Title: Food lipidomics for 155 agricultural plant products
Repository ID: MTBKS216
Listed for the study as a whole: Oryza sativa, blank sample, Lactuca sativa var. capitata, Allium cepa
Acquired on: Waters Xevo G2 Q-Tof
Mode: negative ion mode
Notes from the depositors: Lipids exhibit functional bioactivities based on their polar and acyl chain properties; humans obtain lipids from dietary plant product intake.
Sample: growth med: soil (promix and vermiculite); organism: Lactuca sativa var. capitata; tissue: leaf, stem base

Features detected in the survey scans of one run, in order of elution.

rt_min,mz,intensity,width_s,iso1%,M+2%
4.88,689.566,3.1e2,2,-,-
4.88,713.577,2.7e2,2,-,-
4.88,846.574,2.3e2,4,-,-
4.88,803.565,5.9e2,7,-,-
4.88,844.615,3.9e2,1,-,-
4.88,662.553,3.6e2,1,-,-
4.88,769.545,2.9e2,2,-,-
4.88,882.543,2.1e2,4,-,-
4.88,801.557,1.9e2,3,-,-
4.89,841.588,5.4e2,5,-,-
4.89,820.590,3.1e2,3,-,-
4.89,199.801,2.9e2,2,-,-
4.89,829.572,3.7e2,1,-,-
4.90,866.591,4.6e2,2,-,-
4.90,742.530,2.3e2,3,-,-
4.90,255.824,2.1e2,2,-,-
4.90,162.838,2.0e2,1,-,-
4.90,257.818,1.5e2,2,-,-
4.90,926.499,2.6e2,3,-,-
4.90,697.478,2.5e2,7,-,-
4.90,871.605,2.0e2,4,-,-
4.90,873.625,2.0e2,4,-,-
4.91,912.664,6.6e2,5,-,-
4.91,987.475,4.8e2,5,-,-
4.91,1011.532,3.2e2,2,-,-
4.91,1014.506,2.0e2,3,-,-
4.91,974.543,5.5e2,3,-,-
4.91,913.686,4.2e2,4,-,-
4.91,1049.490,4.1e2,4,53,-
4.91,988.495,3.5e2,4,-,-
4.91,979.506,2.2e2,3,-,-
4.91,645.545,2.0e2,2,-,-
4.92,925.494,5.2e2,4,-,-
4.92,841.575,3.7e2,4,-,-
4.92,939.547,2.3e2,3,-,-
4.92,148.052,1.8e2,2,-,-
4.92,644.547,1.8e2,4,-,-
4.92,219.838,1.5e2,2,-,-
4.93,696.466,2.9e2,3,-,-
4.93,836.625,2.0e2,2,-,-
4.94,685.486,3.3e2,11,-,-
4.94,197.805,3.2e2,7,-,-
4.94,824.540,6.2e2,3,-,-
4.94,970.527,3.8e2,2,-,-
4.94,845.644,3.5e2,4,-,-
4.94,1015.537,3.0e2,4,-,-
4.95,1050.502,2.4e2,3,-,-
4.95,882.629,2.3e2,3,-,-
4.95,144.878,2.0e2,2,-,-
4.96,674.542,4.0e2,3,-,-
4.96,973.548,3.3e2,3,-,-
4.96,1012.544,3.0e2,7,-,-
4.96,990.491,1.9e2,8,-,-
4.96,701.573,4.6e2,1,53,-
4.96,675.554,3.5e2,3,-,-
4.96,685.470,2.7e2,4,-,-
4.97,695.473,6.3e2,9,-,-
4.97,841.587,3.7e2,5,-,-
4.97,823.573,3.5e2,2,-,-
4.97,873.599,2.1e2,4,-,-
4.97,816.551,2.1e2,3,-,-
4.97,121.039,1.9e2,2,-,-
4.97,793.575,5.3e2,3,-,-
4.97,814.561,5.2e2,5,-,-
4.97,533.450,4.8e2,4,-,-
4.97,800.539,3.6e2,3,49,-
4.97,669.454,3.5e2,5,-,-
4.97,794.549,2.6e2,3,-,-
4.97,322.710,2.4e2,2,-,-
4.97,986.519,2.2e2,4,-,-
4.97,768.573,6.7e2,5,-,-
4.97,691.422,6.7e2,3,54,-
4.97,951.518,5.6e2,5,-,-
4.97,794.566,4.1e2,6,-,-
4.98,828.589,4.0e2,3,-,-
4.98,996.717,3.1e2,3,59,-
4.98,1000.538,2.4e2,4,-,-
4.98,812.552,1.8e2,5,-,-
4.99,955.527,5.5e2,2,-,-
4.99,822.580,4.1e2,5,-,-
4.99,849.597,2.9e2,2,-,-
4.99,825.571,2.1e2,5,-,-
5.00,884.568,2.9e2,3,-,-
5.01,672.477,4.7e2,3,-,-
5.01,693.464,3.8e2,5,-,-
5.01,197.809,3.7e2,3,-,-
5.01,913.659,3.1e2,3,-,-
5.01,320.718,2.3e2,3,-,-
5.01,1000.517,2.2e2,5,-,-
5.01,714.498,1.4e2,2,-,-
5.01,142.881,2.4e2,4,-,-
5.02,733.592,4.1e2,1,-,-
5.02,697.471,3.3e2,3,-,-
5.02,857.603,1.9e2,2,-,-
5.02,858.628,3.8e2,2,-,-
5.02,927.617,3.0e2,3,-,-
5.02,901.552,2.1e2,2,-,-
5.03,867.645,5.4e2,2,-,-
5.03,989.633,4.6e2,4,-,-
5.03,868.591,2.4e2,2,-,-
